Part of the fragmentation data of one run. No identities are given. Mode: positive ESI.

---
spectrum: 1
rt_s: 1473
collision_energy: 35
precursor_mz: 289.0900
m_z: [126.954,279.750,271.292,247.855,171.180]
intensity: [100,8,6,4,4]

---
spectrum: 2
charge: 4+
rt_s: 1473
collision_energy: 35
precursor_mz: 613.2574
m_z: [1966.668,740.983,1985.846,735.210,1983.064,1975.458,1885.627,697.948,1984.553,1974.148,1991.711,1989.681,648.893,654.938]
intensity: [100,70,44,40,37,35,35,33,32,30,29,27,27,22]

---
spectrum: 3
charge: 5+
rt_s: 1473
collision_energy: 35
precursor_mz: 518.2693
m_z: [1954.997,611.214,572.753,1989.148,1904.505,1973.236,1980.680,1888.853,1945.639,1967.128,1964.556,1997.042,1991.774,1786.009]
intensity: [100,76,76,67,25,21,20,18,16,15,14,14,13,11]

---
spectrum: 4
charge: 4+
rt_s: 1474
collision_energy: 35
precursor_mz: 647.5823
m_z: [1969.350,763.215,1994.448,601.391,1993.608,757.859,1943.418,1938.153,639.125,597.027,1891.599,572.688,1945.365,1980.631]
intensity: [100,93,41,27,24,22,20,20,20,19,17,14,13,13]

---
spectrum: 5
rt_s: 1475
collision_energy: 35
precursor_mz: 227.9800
m_z: [186.858,210.053]
intensity: [100,5]

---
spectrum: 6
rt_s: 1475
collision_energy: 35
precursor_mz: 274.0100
m_z: [256.273,232.814,265.830,207.148,257.000,245.998,216.055,237.290,217.205]
intensity: [100,80,59,29,22,15,10,9,9]

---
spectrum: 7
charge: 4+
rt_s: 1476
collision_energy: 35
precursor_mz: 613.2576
m_z: [1987.663,1960.662,1997.685,741.102,1938.907,1992.012,1952.660,1995.746,1893.528,1999.500,692.033,697.844,1998.733,698.532]
intensity: [100,97,80,59,47,43,35,34,28,28,23,20,19,18]

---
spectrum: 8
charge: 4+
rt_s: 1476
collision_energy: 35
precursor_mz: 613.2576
m_z: [1999.338,1995.782,1876.492,741.414,1948.533,740.807,1922.760,697.946,1967.697,1991.427,1969.714,1933.087,600.246,1925.417]
intensity: [100,63,60,35,28,27,26,24,21,19,18,16,16,15]

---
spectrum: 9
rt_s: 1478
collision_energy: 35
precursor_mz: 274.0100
m_z: [189.078,232.835,149.088,243.142,208.966,214.974,243.781]
intensity: [100,84,81,60,37,34,22]

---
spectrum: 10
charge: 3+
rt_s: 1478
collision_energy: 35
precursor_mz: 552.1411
m_z: [423.151,333.973,306.181,534.257,231.058,317.017,693.160,640.462,542.304]
intensity: [100,99,11,10,9,5,4,3,3]

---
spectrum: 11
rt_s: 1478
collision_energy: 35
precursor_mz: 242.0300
m_z: [200.867,224.224,164.105,206.908,233.147,214.101,168.028,108.896,209.895,219.067]
intensity: [100,12,12,11,11,9,7,7,4,4]

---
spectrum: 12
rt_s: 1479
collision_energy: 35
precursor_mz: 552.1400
m_z: [334.141,423.146,534.187,231.051,306.084,503.544,404.945,419.687,316.921]
intensity: [100,86,14,12,9,9,8,7,3]

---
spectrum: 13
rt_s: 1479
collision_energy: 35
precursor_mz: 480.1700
m_z: [264.718,462.213,330.768,300.938,168.885,283.048,155.988,444.492,210.873,434.525,149.894,235.131,204.773,463.143]
intensity: [100,66,55,40,38,37,27,21,21,21,11,11,11,10]

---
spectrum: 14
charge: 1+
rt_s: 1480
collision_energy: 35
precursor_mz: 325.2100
m_z: [269.165,268.169]
intensity: [100,24]

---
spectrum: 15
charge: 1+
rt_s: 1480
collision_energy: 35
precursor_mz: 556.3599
m_z: [391.196,511.140,338.118,451.324,427.089,310.049,509.930,502.165,375.899,467.131,318.890,481.148,538.483,309.056]
intensity: [100,34,33,29,28,28,17,16,16,16,14,12,11,10]

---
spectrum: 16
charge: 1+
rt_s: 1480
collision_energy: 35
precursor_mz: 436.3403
m_z: [391.062,418.085,337.962,289.215,376.271]
intensity: [100,45,9,7,4]

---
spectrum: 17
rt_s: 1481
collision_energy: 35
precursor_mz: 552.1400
m_z: [334.094,423.140,534.307,231.057,306.072,540.800]
intensity: [100,82,13,10,7,6]

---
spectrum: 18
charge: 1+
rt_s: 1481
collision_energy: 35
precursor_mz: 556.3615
m_z: [427.148,533.609,519.976,540.265,390.890,538.352,544.654,458.005,424.510,330.749,451.709,431.133,290.245,372.816]
intensity: [100,59,53,49,46,37,34,28,21,18,18,12,9,8]

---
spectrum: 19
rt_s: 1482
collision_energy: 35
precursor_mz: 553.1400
m_z: [334.037,423.103,424.139,335.106,535.290,307.204,306.111,317.130,534.218,318.012,517.196,463.214,428.920,544.501]
intensity: [100,95,60,44,11,11,10,8,6,6,5,4,4,4]

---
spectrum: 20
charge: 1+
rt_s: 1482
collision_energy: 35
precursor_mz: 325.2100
m_z: [269.264,268.310,211.948,213.076]
intensity: [100,40,4,3]

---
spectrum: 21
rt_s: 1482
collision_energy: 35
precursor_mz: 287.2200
m_z: [269.182,225.192,270.126,241.219,197.216,229.005,199.170,187.165,223.162,245.872,184.952,245.172,147.065,214.772]
intensity: [100,39,33,29,19,17,12,12,10,9,9,9,8,8]

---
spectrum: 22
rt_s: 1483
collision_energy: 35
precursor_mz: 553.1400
m_z: [334.002,423.130,424.223,335.162,535.380,540.916,425.096,534.415,490.445,250.260,317.120,405.250,231.220,307.113]
intensity: [100,82,57,40,15,14,9,8,8,6,5,4,4,4]

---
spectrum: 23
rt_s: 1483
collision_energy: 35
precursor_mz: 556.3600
m_z: [531.753,391.242,457.836,338.237,427.103,547.599,166.038,496.197,408.830,507.714,520.169,347.143,246.987,312.133]
intensity: [100,82,69,46,38,37,29,28,26,26,19,19,15,14]

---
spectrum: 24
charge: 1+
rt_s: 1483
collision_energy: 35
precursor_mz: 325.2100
m_z: [269.329,307.027,241.137]
intensity: [100,7,5]

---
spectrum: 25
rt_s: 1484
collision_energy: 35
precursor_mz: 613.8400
m_z: [600.406,596.004,542.070,605.293,318.283,593.042,578.344,577.100]
intensity: [100,64,61,50,46,29,28,22]

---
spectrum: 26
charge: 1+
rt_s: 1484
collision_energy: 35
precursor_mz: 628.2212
m_z: [611.870,610.380,592.078]
intensity: [100,98,43]

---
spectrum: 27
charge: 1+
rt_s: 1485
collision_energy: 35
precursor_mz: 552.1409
m_z: [334.020,423.086,335.114,424.154,534.133,535.477,317.039,305.963,517.004,307.056,536.735]
intensity: [100,63,49,46,7,7,6,5,4,4,4]

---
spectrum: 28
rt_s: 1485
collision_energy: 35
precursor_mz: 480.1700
m_z: [331.081,462.518,168.869,300.786,312.273,295.002,420.222,264.869,418.381,334.334,464.379,234.954,174.010,149.847]
intensity: [100,87,67,64,58,58,54,40,35,32,22,20,19,18]

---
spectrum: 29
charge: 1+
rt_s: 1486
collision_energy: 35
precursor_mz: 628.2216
m_z: [537.991,481.437,463.167,564.654,616.557,509.871,610.169,615.385,297.812,536.398,467.489,454.105,547.996,449.484]
intensity: [100,47,40,33,28,22,19,18,18,18,15,15,14,11]

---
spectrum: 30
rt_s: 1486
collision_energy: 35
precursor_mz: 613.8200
m_z: [600.387,564.434,595.008,597.103,582.446,541.924,451.901,554.231,514.792,480.497,503.466,240.962,577.210,467.211]
intensity: [100,73,49,45,45,39,32,28,27,22,21,20,19,18]

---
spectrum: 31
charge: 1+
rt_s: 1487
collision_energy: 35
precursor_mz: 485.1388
m_z: [323.055,305.176,479.356,467.276,448.976,392.725,441.369,370.440,444.087,316.980,353.957,349.217,353.138,367.319]
intensity: [100,34,18,17,16,16,14,11,11,8,8,8,6,6]

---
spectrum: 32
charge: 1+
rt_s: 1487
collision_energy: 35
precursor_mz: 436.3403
m_z: [390.991,418.046,279.153,371.439,394.891,291.052,419.202,321.975,303.095,243.127]
intensity: [100,73,7,6,6,5,4,3,3,3]

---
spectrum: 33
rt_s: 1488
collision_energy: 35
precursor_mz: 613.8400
m_z: [582.318,506.372,569.108,451.105,516.982,596.074,538.418,292.284,567.886,372.082,577.734]
intensity: [100,68,55,48,42,33,33,22,21,18,15]

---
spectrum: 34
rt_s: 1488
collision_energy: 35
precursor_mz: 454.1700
m_z: [444.964,436.185,407.363,325.290,289.214,445.994,344.802,201.070,283.248,363.683,191.073,400.333,416.482,412.907]
intensity: [100,36,22,21,20,18,18,11,11,9,8,7,6,5]

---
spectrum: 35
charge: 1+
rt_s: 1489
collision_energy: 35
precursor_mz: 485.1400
m_z: [323.104,305.098,466.754,467.463,303.997,269.167,369.683,441.543,425.157,405.103,475.790,409.741,448.665,353.199]
intensity: [100,64,60,43,33,20,19,19,13,13,12,11,11,10]

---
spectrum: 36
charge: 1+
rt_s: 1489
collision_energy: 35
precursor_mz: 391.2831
m_z: [148.894,280.023,230.196,261.201,166.879,150.016,261.862,348.170,288.966,360.088,278.959,244.034,338.680,258.216]
intensity: [100,83,56,45,41,34,30,25,16,10,8,8,7,6]

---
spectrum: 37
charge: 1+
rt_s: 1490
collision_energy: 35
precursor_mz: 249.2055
m_z: [172.924,114.864,231.102,174.895,116.936,205.150,193.064,100.885,203.110]
intensity: [100,30,21,16,8,6,5,4,3]

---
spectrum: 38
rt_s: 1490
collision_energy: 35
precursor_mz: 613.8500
m_z: [605.698,596.064,525.845,597.318,577.445,457.229,381.149,570.124,386.366,560.072,560.682,608.359,599.089,478.695]
intensity: [100,36,30,24,19,13,10,9,9,9,9,9,8,7]

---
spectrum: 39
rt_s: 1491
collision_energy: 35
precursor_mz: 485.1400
m_z: [323.055,478.691,452.015,467.573,317.132,470.297,443.664,448.906,404.674,305.222,479.750,268.829,166.043,322.248]
intensity: [100,67,37,36,23,22,21,18,17,12,10,9,7,5]

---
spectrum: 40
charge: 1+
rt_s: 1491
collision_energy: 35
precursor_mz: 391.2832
m_z: [279.916,230.082,149.904,261.023,148.956,166.888,167.955,278.875,318.355,382.863,260.099,350.837,212.751,261.897]
intensity: [100,78,68,60,52,28,27,26,21,16,16,14,13,13]

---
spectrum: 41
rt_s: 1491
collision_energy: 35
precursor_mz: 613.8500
m_z: [569.954,372.205,358.054,547.361,356.270,595.340,592.543,564.724,556.492,422.202,517.271,230.839,507.227,578.187]
intensity: [100,43,41,39,31,31,29,24,23,21,19,15,11,10]

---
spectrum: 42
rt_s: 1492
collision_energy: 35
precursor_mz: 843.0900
m_z: [803.554,470.334,677.373,695.180,606.262,713.356,814.551,824.547]
intensity: [100,60,34,28,27,21,16,14]

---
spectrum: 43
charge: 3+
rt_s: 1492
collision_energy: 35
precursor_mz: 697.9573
m_z: [789.176,1997.712,1995.229,686.318,790.026,1969.423,1990.591,1953.622,1985.070,1992.643,1956.398,676.578,569.019,606.567]
intensity: [100,93,24,16,13,12,10,9,9,8,8,6,6,6]

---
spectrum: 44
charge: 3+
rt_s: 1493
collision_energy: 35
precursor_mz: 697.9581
m_z: [1972.536,789.214,1953.749,1936.808,1996.563,1959.411,676.477,1970.417,1997.236,686.473,1925.854,1978.328,1982.083,1960.704]
intensity: [100,80,43,36,29,15,12,11,11,8,7,7,6,6]

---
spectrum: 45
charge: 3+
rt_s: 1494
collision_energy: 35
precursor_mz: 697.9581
m_z: [789.199,1956.733,1962.042,1953.046,686.429,790.020,1948.844,677.147,676.393,1951.114,1967.835,1999.460,498.229,1970.904]
intensity: [100,35,33,30,17,13,9,7,7,7,7,7,7,7]

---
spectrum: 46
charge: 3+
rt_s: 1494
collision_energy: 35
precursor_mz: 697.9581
m_z: [789.183,790.131,1966.329,686.238,1981.652,676.691,1865.312,1971.647,1988.163,1856.884,498.208,1958.490,1938.236,853.243]
intensity: [100,30,23,17,17,15,15,14,13,12,11,10,10,8]

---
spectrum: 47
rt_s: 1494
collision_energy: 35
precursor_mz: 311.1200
m_z: [182.094,293.139,165.039,294.276,136.040]
intensity: [100,27,17,10,5]

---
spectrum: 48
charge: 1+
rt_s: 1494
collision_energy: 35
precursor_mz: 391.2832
m_z: [279.034,280.182,261.044,149.030,230.095,167.029,167.819,150.106,374.298,347.342,261.875,260.251,359.431,229.084]
intensity: [100,83,83,83,60,60,45,41,37,30,26,25,21,14]

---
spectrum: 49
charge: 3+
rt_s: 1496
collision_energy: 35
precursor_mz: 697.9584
m_z: [789.138,686.252,853.220,1959.563,1908.904,498.291,1984.937,1963.438,1985.658,1994.718,676.393,780.275,1907.209,1904.583]
intensity: [100,11,9,8,7,6,5,5,4,4,4,4,4,4]

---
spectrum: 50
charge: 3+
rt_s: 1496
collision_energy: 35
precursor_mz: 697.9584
m_z: [789.170,1988.911,686.383,790.072,1958.100,853.196,1974.306,498.231,563.374,676.542,612.418,569.111,917.465,1994.783]
intensity: [100,22,14,14,10,7,7,7,5,5,5,5,4,4]

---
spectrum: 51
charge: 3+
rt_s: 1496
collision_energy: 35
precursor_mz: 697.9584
m_z: [1985.899,789.159,790.038,1920.115,1984.220,1925.865,686.488,1976.232,1923.340,1945.661,1935.775,676.708,852.979,498.239]
intensity: [100,78,40,25,21,17,14,13,12,11,10,9,9,8]

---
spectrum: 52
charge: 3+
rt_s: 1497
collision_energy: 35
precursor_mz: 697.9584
m_z: [789.249,790.167,686.395,676.634,853.228,1947.357,498.215,1998.599,1966.492,1979.411,1961.396,780.830,1986.112,917.787]
intensity: [100,26,21,10,9,7,7,7,6,5,5,5,5,5]

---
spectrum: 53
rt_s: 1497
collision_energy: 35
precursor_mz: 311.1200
m_z: [182.081,293.117,165.058,294.217,136.102]
intensity: [100,34,17,14,5]

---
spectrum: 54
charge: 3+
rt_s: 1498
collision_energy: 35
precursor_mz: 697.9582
m_z: [789.145,1947.022,1997.093,1964.924,686.443,1972.132,676.625,780.289,498.184,1977.551,1974.503,852.966,1994.864,985.182]
intensity: [100,15,13,12,12,10,10,7,7,7,7,5,4,3]

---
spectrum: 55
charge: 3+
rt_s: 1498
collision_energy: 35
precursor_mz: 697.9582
m_z: [789.194,1974.522,790.145,1983.543,1971.638,686.170,1922.353,676.475,1994.547,498.123,1902.109,686.965,852.892,677.232]
intensity: [100,32,29,26,22,13,11,11,10,9,8,8,7,6]

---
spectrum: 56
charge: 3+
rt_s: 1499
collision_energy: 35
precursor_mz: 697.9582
m_z: [1986.567,789.340,1996.973,790.163,1949.909,1991.489,686.583,1998.457,1909.729,917.994,1979.648,853.362,676.848,780.694]
intensity: [100,89,35,33,28,21,19,17,13,12,12,8,8,7]

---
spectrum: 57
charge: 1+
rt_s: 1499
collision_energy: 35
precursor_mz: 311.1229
m_z: [182.082,293.133,165.011,294.147,136.024]
intensity: [100,46,27,7,4]

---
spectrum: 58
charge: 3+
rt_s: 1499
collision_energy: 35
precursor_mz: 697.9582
m_z: [789.575,790.681,686.652,1853.703,1930.147,853.373,676.702,498.129,854.243,1992.079,1993.269,1873.890,918.073,780.560]
intensity: [100,22,20,9,8,7,7,7,5,4,4,4,4,3]

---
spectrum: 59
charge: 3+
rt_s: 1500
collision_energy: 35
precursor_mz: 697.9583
m_z: [789.204,790.107,1998.975,1995.137,686.621,1988.933,1953.933,1996.765,676.690,780.197,1935.101,852.934,1942.585,498.205]
intensity: [100,36,26,19,18,14,12,10,7,7,7,7,7,7]

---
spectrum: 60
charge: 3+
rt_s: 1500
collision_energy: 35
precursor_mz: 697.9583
m_z: [789.364,790.145,686.716,1939.906,1997.566,853.687,918.250,791.048,676.759,498.125,677.653,985.664,1946.423,780.401]
intensity: [100,56,27,20,13,11,8,8,8,8,8,7,6,6]

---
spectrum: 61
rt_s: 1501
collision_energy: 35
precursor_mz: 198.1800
m_z: [156.941,121.019,81.057,134.997,112.968,179.837,99.992,82.990,181.057,96.984,169.910,106.971,122.947,124.168]
intensity: [100,40,29,23,22,20,19,16,15,11,10,9,8,8]

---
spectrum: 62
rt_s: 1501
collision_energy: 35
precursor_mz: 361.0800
m_z: [343.120,151.088,315.331,325.034,334.321,345.993,213.203,320.124,280.151,317.223,329.270,342.368,340.850,298.249]
intensity: [100,29,22,16,15,10,10,10,10,10,9,8,7,6]

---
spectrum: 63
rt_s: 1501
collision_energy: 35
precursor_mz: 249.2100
m_z: [172.816,230.919,232.922,207.860,204.881,101.013,118.001,205.835,220.758,203.065]
intensity: [100,17,9,6,6,5,5,4,3,3]

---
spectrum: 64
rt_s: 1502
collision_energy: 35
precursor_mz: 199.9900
m_z: [158.921]
intensity: [100]

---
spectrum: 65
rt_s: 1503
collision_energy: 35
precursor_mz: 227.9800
m_z: [186.797,181.989,210.029,200.045,138.973,155.949]
intensity: [100,20,13,12,8,5]

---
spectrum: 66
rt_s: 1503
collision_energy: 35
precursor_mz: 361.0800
m_z: [344.179,343.254,319.685,151.021,206.034]
intensity: [100,50,49,24,7]

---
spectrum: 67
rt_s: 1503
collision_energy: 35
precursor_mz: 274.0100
m_z: [185.065,256.179,265.308,257.038,215.271,228.069,232.938,201.131,209.149,203.172,193.037,202.011,258.910,250.934]
intensity: [100,81,48,32,30,27,25,24,21,13,12,10,9,8]

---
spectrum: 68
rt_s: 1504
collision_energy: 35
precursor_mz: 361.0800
m_z: [342.914,151.018,301.027,280.087,220.161,242.148,325.223,211.137,230.094,330.902,326.105,337.915,320.150,212.987]
intensity: [100,43,14,14,13,10,9,8,8,8,7,6,5,5]

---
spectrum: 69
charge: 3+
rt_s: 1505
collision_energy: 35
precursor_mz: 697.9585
m_z: [789.339,790.084,1956.203,790.715,1970.134,686.644,1875.346,1993.067,1990.802,1923.989,676.813,853.822,1864.663,781.009]
intensity: [100,91,70,51,43,38,33,29,28,23,18,17,17,16]

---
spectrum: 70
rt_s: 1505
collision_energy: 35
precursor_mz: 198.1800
m_z: [156.854,97.060,106.994,94.988,179.999,82.974,79.004,128.152,109.085,121.099,113.972,84.069,112.115,181.208]
intensity: [100,18,17,11,10,8,8,7,7,6,6,6,5,4]

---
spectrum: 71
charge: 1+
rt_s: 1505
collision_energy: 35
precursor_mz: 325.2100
m_z: [269.240,268.150]
intensity: [100,28]

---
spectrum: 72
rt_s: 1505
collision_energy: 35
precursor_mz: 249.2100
m_z: [172.865,230.983,116.913,100.923,203.136,207.999,231.922,204.960,151.074,220.936]
intensity: [100,21,14,6,5,5,5,4,4,3]

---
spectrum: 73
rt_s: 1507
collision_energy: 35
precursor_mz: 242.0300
m_z: [200.887,210.071,196.139,199.068,218.918,205.089,198.025]
intensity: [100,7,6,6,6,3,3]

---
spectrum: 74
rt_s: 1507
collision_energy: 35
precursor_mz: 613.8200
m_z: [517.681,317.251,383.337,578.264,476.511,511.898]
intensity: [100,52,25,24,21,15]

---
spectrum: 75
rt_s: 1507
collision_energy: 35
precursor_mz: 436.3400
m_z: [391.038,418.090,289.272,419.185,307.190,382.090,235.135]
intensity: [100,20,12,9,9,8,5]

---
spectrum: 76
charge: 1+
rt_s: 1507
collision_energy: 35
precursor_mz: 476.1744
m_z: [458.308,440.120,170.115,414.230,459.417,452.818,332.298,416.419,434.745]
intensity: [100,17,12,10,7,4,3,3,3]

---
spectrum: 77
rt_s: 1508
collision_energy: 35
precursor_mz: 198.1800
m_z: [156.829,96.905,106.902,83.001,120.911,86.033,110.962,179.987,92.940,163.052,125.051,127.964,114.045,78.974]
intensity: [100,55,44,34,29,26,24,24,22,20,18,17,17,15]

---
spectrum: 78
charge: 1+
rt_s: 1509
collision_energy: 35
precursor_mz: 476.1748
m_z: [458.290,440.233,170.142,414.333,152.036,466.665,459.368,416.332,422.272]
intensity: [100,16,14,7,5,5,4,3,3]

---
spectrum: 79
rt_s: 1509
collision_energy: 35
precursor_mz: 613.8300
m_z: [590.324,566.560,419.191,271.236,578.277,406.242,392.105,592.836,307.227,476.255,370.839,534.060]
intensity: [100,44,33,20,19,17,17,14,13,11,11,10]

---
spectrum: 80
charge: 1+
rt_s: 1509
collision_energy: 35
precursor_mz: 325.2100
m_z: [269.245,268.033,307.105,213.158]
intensity: [100,15,4,4]

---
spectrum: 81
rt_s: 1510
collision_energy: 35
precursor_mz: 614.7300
m_z: [606.055,601.207,569.563,452.285,502.130,396.177,565.936,591.200,518.201,421.392,449.294,483.972,578.214,567.477]
intensity: [100,65,43,23,20,20,18,16,12,12,12,11,10,9]

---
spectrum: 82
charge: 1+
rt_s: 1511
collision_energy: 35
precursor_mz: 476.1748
m_z: [458.241,170.097,440.226,414.341,151.979,422.141,459.185]
intensity: [100,13,10,7,4,4,3]

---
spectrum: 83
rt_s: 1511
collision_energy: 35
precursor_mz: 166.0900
m_z: [119.946,148.954]
intensity: [100,10]

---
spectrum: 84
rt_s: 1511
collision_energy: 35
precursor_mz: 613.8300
m_z: [581.078,564.485,355.950,520.409,594.939,456.925,290.286,398.951,565.486,378.083,597.089,486.124]
intensity: [100,78,48,46,44,26,21,20,20,10,8,8]

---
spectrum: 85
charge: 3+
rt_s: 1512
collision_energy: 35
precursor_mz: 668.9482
m_z: [745.606,1926.448,1964.014,1992.154,1982.915,1949.338,1996.351,1883.851,1978.567,1968.795,1998.624,657.196,1878.830,1943.972]
intensity: [100,68,62,48,37,37,19,16,14,13,13,13,12,12]

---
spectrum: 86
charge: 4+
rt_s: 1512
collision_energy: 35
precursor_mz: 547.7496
m_z: [1978.604,1991.012,1891.901,1998.555,1988.625,1976.741,1997.082,1947.234,1969.380,1915.136,1940.756,1999.883,1948.860,1992.889]
intensity: [100,93,87,71,45,32,31,28,24,24,22,19,17,16]

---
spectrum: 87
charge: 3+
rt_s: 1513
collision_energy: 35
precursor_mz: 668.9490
m_z: [1980.526,1984.112,745.645,1941.296,1944.030,1972.005,1934.840,1995.594,1958.792,1976.162,1979.366,1933.120,1966.136,1915.723]
intensity: [100,81,53,38,34,24,20,17,16,16,14,14,13,10]

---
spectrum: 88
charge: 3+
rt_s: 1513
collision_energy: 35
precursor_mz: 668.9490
m_z: [745.678,1980.753,1977.888,1986.468,1982.021,1946.522,1984.502,1970.211,633.212,1906.959,1990.044,1973.143,746.555,657.477]
intensity: [100,45,33,31,31,16,15,14,14,14,11,9,7,7]

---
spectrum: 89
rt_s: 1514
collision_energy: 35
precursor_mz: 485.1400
m_z: [323.049,305.223,398.234,478.410,409.933,392.257,279.148,406.701,317.127,465.932,232.829,449.124,437.922,286.076]
intensity: [100,96,39,39,36,30,30,30,22,19,13,13,12,10]

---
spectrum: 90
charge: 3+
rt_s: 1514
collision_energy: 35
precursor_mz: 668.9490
m_z: [745.598,746.664,1901.724,1952.658,1913.328,1951.657,1991.352,1972.130,1947.371,809.636,657.374,1896.631,1968.185,1945.243]
intensity: [100,37,32,30,23,22,22,17,12,11,11,11,10,10]

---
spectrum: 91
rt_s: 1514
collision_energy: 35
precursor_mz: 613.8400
m_z: [494.522,450.721,501.176,575.738,551.458,376.203,612.205,367.732,577.074,595.348]
intensity: [100,85,43,36,33,29,29,13,13,12]

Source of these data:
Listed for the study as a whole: food metagenome, blank sample
Acquired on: LTQ-FT (Thermo Fisher Scientific)
Sample: food: Tofu; organism: food metagenome
Study: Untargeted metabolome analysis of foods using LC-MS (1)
